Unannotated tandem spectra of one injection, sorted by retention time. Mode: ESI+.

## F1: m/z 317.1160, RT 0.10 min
59.063:5.8|88.113:2.1|95.084:1.1|98.975:7.4|102.089:2.0|102.127:1.6|121.100:2.8|128.950:2.7|154.932:2.2|155.048:1.2|190.911:1.9|196.920:3.0|197.086:1.1|214.954:2.6|215.085:2.6|232.150:1.8|238.881:1.8|239.128:1.2|240.103:1.5|240.237:3.0|256.877:1.2|256.940:1.6|256.964:91.9|257.978:5.0|258.251:2.2|264.244:3.2|275.927:1.3|275.976:2.3|276.130:1.3|281.254:1.3|282.175:1.3|282.252:9.5|298.951:1.3|300.180:1.7|300.259:2.4|317.115:100.0

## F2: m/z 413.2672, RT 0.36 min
112.892:52.8|114.889:57.6|134.998:85.5|136.059:32.5|136.934:14.0|142.938:42.8|147.997:14.5|150.972:36.7|166.941:46.2|232.793:30.3|281.089:100.0|301.136:44.9|302.744:20.8|304.732:97.2|306.720:97.5|314.967:49.4|330.952:57.9|360.693:49.1|377.077:23.2|377.093:77.2

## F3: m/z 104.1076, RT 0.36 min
56.052:0.9|58.066:17.1|59.074:1.7|60.081:28.3|104.105:100.0

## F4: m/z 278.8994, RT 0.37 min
80.951:1.4|98.919:1.4|112.895:3.5|114.893:100.0|121.028:3.8|136.939:4.9|138.936:1.9|149.023:91.5|166.084:1.6|197.000:1.8|201.044:1.4|205.085:9.2|220.913:1.6|278.898:34.8

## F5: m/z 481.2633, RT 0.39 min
112.896:1.4|120.966:1.7|136.940:100.0|202.968:7.2|218.943:78.8|234.917:22.6|284.971:8.9|300.946:80.2|307.023:1.1|316.919:95.6|316.968:1.2|317.037:1.3|317.116:4.9|382.950:17.1|398.923:14.4|399.041:1.7|399.076:1.8

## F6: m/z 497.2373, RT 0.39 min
136.940:9.9|168.948:0.5|218.943:7.4|234.917:5.3|300.948:3.5|316.920:13.0|332.894:2.5|398.923:3.8|414.900:1.0|495.654:0.5|497.235:100.0

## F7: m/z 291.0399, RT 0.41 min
88.113:0.5|94.946:0.5|96.923:1.6|109.916:0.6|112.895:2.1|114.892:2.5|116.887:1.1|120.965:0.6|135.009:1.9|136.949:0.8|150.977:15.6|159.034:0.7|166.951:0.9|174.846:0.7|186.996:2.1|193.039:1.5|208.015:1.0|208.961:4.9|208.997:3.5|209.014:4.0|209.035:0.8|209.059:1.3|209.070:5.9|224.142:0.5|231.069:1.1|231.106:1.7|233.052:0.8|233.108:0.7|256.123:0.9|256.163:1.5|274.171:0.6|274.181:1.1|291.041:100.0

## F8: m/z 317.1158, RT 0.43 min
136.940:100.0|152.974:1.4|166.949:1.9|196.962:1.0|218.943:52.3|234.916:22.3|235.016:1.2|256.985:2.5|299.135:1.9|317.116:85.4

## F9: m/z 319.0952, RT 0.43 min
96.922:0.6|112.895:0.9|121.029:0.6|136.940:12.5|138.938:23.0|138.994:1.5|168.946:0.5|207.016:1.1|218.945:6.2|220.942:13.8|221.015:0.6|233.036:3.7|236.881:1.0|236.916:7.2|236.987:0.5|237.005:0.5|237.057:0.7|237.089:0.6|237.109:0.9|256.095:0.6|258.976:0.6|274.905:1.5|284.205:0.6|301.114:0.7|302.103:0.8|319.099:100.0

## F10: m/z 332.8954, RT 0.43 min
136.940:100.0|138.939:1.5|166.949:1.8|168.949:10.9|233.081:1.8|234.917:86.8|235.011:1.3|235.068:1.0|250.969:1.4|251.009:1.7|251.040:4.8|251.127:2.8|255.100:1.8|273.087:1.2|275.065:1.3|283.105:2.8|301.118:3.6|332.896:37.5

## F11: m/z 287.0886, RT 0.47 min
59.063:2.6|81.072:1.2|107.090:1.8|112.899:2.6|119.081:2.0|122.926:4.0|122.967:2.7|133.104:1.7|136.941:6.4|155.079:2.1|165.125:1.2|191.142:1.8|202.974:1.3|204.929:2.2|204.967:8.3|205.010:2.9|209.110:1.3|210.121:6.2|212.142:1.1|213.052:2.0|213.075:2.4|226.959:3.9|227.073:3.2|227.116:1.8|237.141:2.0|242.963:6.0|252.134:6.5|252.166:3.4|255.114:3.1|269.132:1.5|269.164:1.2|270.134:2.9|270.152:3.2|270.174:4.9|270.209:3.6|287.089:100.0

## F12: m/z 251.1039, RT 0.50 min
59.054:4.8|95.083:1.5|99.043:2.1|117.087:5.0|119.044:2.5|121.027:3.4|123.077:5.2|127.081:2.3|133.068:1.8|135.041:3.3|135.078:2.9|139.040:8.8|149.024:16.3|149.056:13.3|149.095:1.9|153.055:8.0|163.078:2.0|168.952:4.0|173.968:2.0|175.114:2.7|177.095:5.2|191.105:4.3|191.137:2.9|205.086:1.5|205.122:11.6|209.117:100.0|216.115:5.3|233.113:9.9|233.154:5.5|233.164:2.4|233.197:1.6

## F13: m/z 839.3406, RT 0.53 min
425.136:40.1|453.167:100.0|839.337:17.3

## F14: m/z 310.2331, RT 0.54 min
65.041:1.7|79.055:1.4|88.111:1.6|95.085:1.4|101.060:4.3|121.098:1.5|147.115:1.9|149.023:10.0|168.106:1.4|177.099:2.8|191.114:1.9|204.084:1.5|205.105:7.0|209.079:4.1|229.151:1.6|235.131:1.6|247.160:4.1|250.151:2.8|250.178:31.7|251.123:2.2|257.159:1.7|261.128:3.4|264.198:1.7|265.155:1.7|265.179:68.3|269.065:11.5|269.112:1.7|269.136:2.3|275.147:8.7|292.201:7.1|292.232:3.0|293.115:3.0|293.136:2.1|293.186:24.9|293.206:5.0|310.230:100.0

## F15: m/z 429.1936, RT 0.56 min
59.062:8.6|105.070:13.8|112.897:5.9|119.087:31.0|133.065:64.5|135.077:6.5|147.066:7.5|279.003:3.7|279.120:13.1|279.139:19.6|295.120:15.4|306.992:5.9|313.144:7.9|327.149:6.1|369.001:100.0|369.130:6.5|369.992:4.3|385.096:4.4|392.981:12.2|400.183:6.7|411.190:13.6|412.183:6.8

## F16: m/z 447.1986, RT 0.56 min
59.064:15.0|59.078:3.3|60.065:3.7|60.085:5.4|105.070:4.4|119.090:7.6|129.053:6.4|133.065:97.2|195.117:3.0|267.093:3.5|277.082:3.6|279.127:40.8|283.055:9.1|297.133:48.4|313.119:3.8|327.093:3.9|332.283:3.9|348.975:3.0|357.202:3.1|361.275:4.1|364.962:11.9|365.141:9.8|365.215:13.4|380.274:3.2|387.128:5.2|387.333:3.2|403.056:3.3|411.188:8.8|411.286:20.5|412.257:12.1|416.226:9.4|429.015:6.7|429.195:100.0|429.294:6.7|430.193:53.9|430.292:4.5

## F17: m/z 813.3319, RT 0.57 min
397.101:1.6|399.132:3.0|399.163:6.9|399.188:3.8|399.207:2.7|423.760:1.2|425.124:15.8|425.142:25.9|426.137:59.2|427.138:100.0|427.208:1.2|437.183:4.0|437.199:3.8|451.720:1.7|453.123:1.3|453.168:87.6|454.173:13.3|455.169:11.4|455.190:2.6|463.252:1.7|551.144:1.9|751.149:1.1|753.212:1.1

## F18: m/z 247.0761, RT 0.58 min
55.056:2.1|55.066:0.8|65.039:3.5|86.107:1.0|91.055:36.0|104.988:4.5|105.073:1.7|121.005:0.9|123.080:1.8|124.082:1.2|130.056:1.9|131.086:1.0|133.063:6.4|139.022:2.0|141.122:2.0|145.066:0.7|149.090:3.0|151.078:2.0|151.118:3.1|152.112:4.1|155.013:29.1|169.103:2.2|173.100:5.5|177.048:1.5|188.104:2.3|189.053:2.3|198.120:3.1|205.134:0.8|211.143:3.2|212.137:14.2|212.164:1.6|229.186:1.7|230.138:6.6|230.156:2.5|230.172:1.7|247.079:100.0

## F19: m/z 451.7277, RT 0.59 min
185.135:9.0|323.272:11.9|341.274:18.3|397.313:6.6|415.304:6.7|416.313:100.0|433.336:27.5|434.334:89.4|437.198:6.9

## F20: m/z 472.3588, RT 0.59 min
88.114:3.5|125.062:3.7|133.103:4.7|135.111:4.1|151.112:4.2|153.088:3.4|159.112:3.7|187.143:4.0|193.161:3.6|239.157:4.0|245.220:5.2|251.204:7.0|263.231:8.6|267.204:3.6|271.213:3.7|279.232:4.0|281.240:12.2|293.246:31.6|301.214:13.3|305.200:3.2|319.226:15.4|321.190:5.3|323.213:3.7|326.136:6.0|337.240:30.1|355.306:3.5|373.294:6.2|383.286:9.1|383.302:7.2|401.304:19.6|401.319:6.6|419.315:41.7|437.290:4.6|437.324:100.0|455.335:89.4|455.365:7.6

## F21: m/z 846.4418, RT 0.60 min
119.085:11.0|135.080:3.2|281.138:7.6|295.116:2.3|397.200:2.2|415.210:100.0|432.237:52.9|846.441:24.2

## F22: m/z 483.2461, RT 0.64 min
69.048:14.9|91.050:0.9|119.086:8.4|129.053:0.6|135.080:2.2|135.093:0.6|147.067:0.7|277.207:0.7|281.133:1.1|284.178:0.7|295.163:0.7|317.245:0.5|332.129:0.7|388.207:1.5|415.211:18.5|423.154:0.6|423.236:2.1|425.111:1.0|425.143:2.6|429.334:0.6|447.318:1.3|447.344:2.1|448.334:3.1|465.353:3.8|466.182:2.8|466.350:2.6|483.248:100.0

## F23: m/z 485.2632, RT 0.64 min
69.048:1.6|71.062:30.0|71.092:0.5|277.258:0.6|284.174:1.0|384.095:1.0|389.336:1.1|404.319:0.7|425.133:0.8|435.275:1.0|449.357:0.5|450.303:0.5|450.346:2.1|468.342:1.6|485.265:100.0

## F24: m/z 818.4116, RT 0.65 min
119.086:10.9|135.079:2.2|281.137:4.3|295.116:1.3|331.130:1.8|387.185:23.7|397.200:1.2|404.207:13.5|413.902:1.1|415.211:100.0|432.236:72.0|437.201:2.0|453.157:1.1|818.411:53.8

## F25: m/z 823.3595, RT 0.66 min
409.163:15.0|435.791:1.0|437.194:100.0|453.170:9.3

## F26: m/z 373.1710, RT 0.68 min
59.063:64.2|88.112:53.8|119.045:4.3|119.082:2.1|133.102:1.9|171.038:1.9|177.082:2.5|201.054:12.2|212.101:5.1|244.061:2.0|245.155:2.3|271.121:1.7|271.943:3.4|277.197:3.1|286.144:61.2|296.182:2.2|305.253:2.2|306.207:6.4|313.106:3.7|324.229:3.5|331.045:3.3|332.053:5.3|337.265:5.4|338.239:4.6|338.276:10.1|341.230:2.3|355.157:3.9|355.210:2.8|355.261:7.4|355.290:2.0|356.015:4.6|356.127:4.2|356.204:4.7|356.250:14.6|356.273:3.7|373.176:100.0

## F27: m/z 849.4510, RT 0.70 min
119.086:14.5|120.089:6.8|121.092:1.1|135.080:3.7|136.084:1.2|281.137:4.1|282.140:4.7|283.144:3.1|296.117:1.2|297.125:1.0|398.198:1.5|399.203:1.3|415.211:47.7|416.214:99.9|417.216:98.0|418.220:43.2|432.237:25.7|433.240:49.5|434.243:51.1|435.176:2.9|435.245:29.6|435.302:1.0|437.193:9.9|453.164:7.6|846.727:1.0|849.448:100.0

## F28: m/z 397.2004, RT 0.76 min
91.052:1.6|107.091:1.7|119.085:100.0|129.054:1.9|133.063:7.4|133.076:4.0|133.096:5.2|135.082:5.7|137.092:1.4|145.102:4.9|151.085:1.5|156.093:3.6|157.100:2.0|159.112:2.1|171.114:4.0|173.096:3.0|177.133:2.2|180.053:2.2|195.080:1.7|199.108:8.3|243.104:1.9|245.117:1.9|263.128:7.2|297.175:2.1|311.139:1.4|315.178:3.6|315.225:1.4|319.265:1.5|323.186:1.5|337.167:2.2|337.205:4.5|337.252:6.0|361.272:1.6|361.289:2.3|365.212:7.0|379.293:7.6

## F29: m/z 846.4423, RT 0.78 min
119.086:8.2|135.080:2.3|281.138:5.5|295.118:1.2|397.198:1.6|415.212:100.0|432.239:33.4|846.444:18.6

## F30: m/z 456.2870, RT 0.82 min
59.065:4.5|88.113:37.4|133.090:1.9|327.205:4.1|375.329:5.6|385.307:6.8|393.334:2.2|403.322:14.0|421.330:22.2|439.330:16.7|454.718:2.5|456.285:100.0

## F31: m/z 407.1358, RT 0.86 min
175.013:0.6|293.094:0.6|295.037:1.4|325.204:0.9|347.151:0.5|351.094:3.0|361.177:1.5|372.242:0.7|390.192:1.1|407.138:100.0

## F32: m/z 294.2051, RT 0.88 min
57.073:2.7|133.102:3.1|137.059:2.6|146.076:1.3|151.099:2.3|159.117:1.4|161.095:37.6|163.073:1.5|165.053:13.1|175.111:6.8|179.105:10.5|193.127:1.2|203.105:31.0|217.161:2.9|219.131:1.3|221.116:100.0|238.138:1.8|252.166:1.8|277.135:3.2|277.180:27.2|277.242:1.2|294.208:52.3

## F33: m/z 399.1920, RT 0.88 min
59.062:4.5|83.050:3.1|119.086:13.9|120.093:1.1|128.062:1.4|129.071:2.1|135.077:1.1|169.100:1.3|175.015:5.6|187.020:1.3|199.073:1.4|209.035:1.4|220.126:1.1|227.046:9.7|235.151:5.1|256.964:5.1|257.059:2.0|265.105:1.2|273.179:1.2|283.102:1.7|283.112:3.1|287.068:16.0|287.141:1.7|299.159:2.6|313.120:3.0|317.115:13.0|317.201:1.8|338.968:6.5|339.113:1.4|343.133:99.4|345.275:1.4|347.260:6.2|382.002:1.4|382.296:2.2|382.314:1.4|399.193:100.0

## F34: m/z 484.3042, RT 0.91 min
69.047:1.3|70.053:0.9|88.081:1.1|88.113:30.3|100.111:1.5|135.080:1.1|135.117:1.0|147.119:0.9|177.164:0.9|183.142:1.1|185.145:1.0|265.168:1.4|273.254:1.3|279.225:0.9|283.175:1.4|303.230:0.9|305.240:1.4|311.244:1.0|315.253:1.3|317.251:2.3|319.225:2.9|385.338:1.6|389.344:6.3|389.367:0.8|395.329:2.4|403.353:14.5|405.328:1.4|413.340:19.7|431.352:29.7|449.360:28.5|465.958:0.9|466.344:2.5|466.376:0.9|467.316:1.1|467.372:21.3|484.306:100.0

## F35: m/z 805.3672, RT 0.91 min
301.144:3.1|365.130:3.1|389.971:1.1|390.303:2.5|391.144:1.3|391.176:13.2|391.210:3.4|391.281:1.6|391.312:1.2|407.130:1.1|407.182:4.4|407.201:2.6|421.191:2.4|421.218:1.9|435.150:1.8|437.147:1.1|437.193:100.0|471.134:2.6|527.192:2.4|805.366:62.9

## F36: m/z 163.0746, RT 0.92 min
51.026:5.1|77.040:51.0|91.055:1.2|105.035:100.0|115.049:1.3|163.075:88.3

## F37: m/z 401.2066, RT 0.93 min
59.063:58.1|59.084:1.4|88.112:4.9|89.115:2.0|119.084:1.0|188.114:1.7|233.109:0.8|234.119:0.8|240.136:1.7|281.210:0.6|299.128:2.0|300.152:1.6|319.124:0.9|319.211:0.7|334.237:1.5|341.087:1.0|341.131:0.7|341.178:0.7|345.131:1.8|348.291:1.2|351.263:0.9|356.161:1.1|366.291:1.4|383.311:0.7|383.328:1.0|384.283:3.0|384.307:1.0|401.207:100.0

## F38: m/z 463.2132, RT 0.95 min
59.062:12.5|109.101:0.7|135.078:1.1|160.129:0.8|173.134:0.9|317.181:1.5|342.013:1.2|365.116:1.7|365.139:12.6|365.207:1.7|381.109:27.8|381.137:1.3|399.329:0.9|401.341:1.3|403.132:4.3|403.228:0.9|422.172:6.8|422.190:3.5|427.322:8.6|428.230:2.2|445.334:3.0|445.349:1.8|446.120:2.1|446.330:0.9|463.214:100.0

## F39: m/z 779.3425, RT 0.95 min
274.267:2.9|275.277:4.2|365.138:69.0|381.109:7.6|436.167:2.6|436.268:1.3|437.131:3.2|437.190:100.0|617.171:1.5|779.339:44.2

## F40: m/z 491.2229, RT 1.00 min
59.063:59.9|104.107:8.0|105.109:4.4|177.143:5.1|184.073:5.2|241.182:4.0|280.125:4.3|286.248:11.2|299.240:5.2|301.212:5.2|311.213:9.8|329.250:8.0|335.117:5.5|340.173:6.9|357.280:7.3|359.247:4.5|377.257:9.4|388.192:6.8|391.295:4.2|403.364:4.3|409.148:6.9|409.266:4.3|413.326:4.4|431.070:6.2|431.197:16.9|431.223:17.4|431.254:6.5|432.220:100.0|437.330:4.5|437.351:15.7|455.309:10.7|455.357:21.7|456.245:18.5|473.362:38.0|473.410:4.7|474.218:10.3

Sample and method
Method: positive mode QTOF lipidomics
Run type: pooled QC
Dataset: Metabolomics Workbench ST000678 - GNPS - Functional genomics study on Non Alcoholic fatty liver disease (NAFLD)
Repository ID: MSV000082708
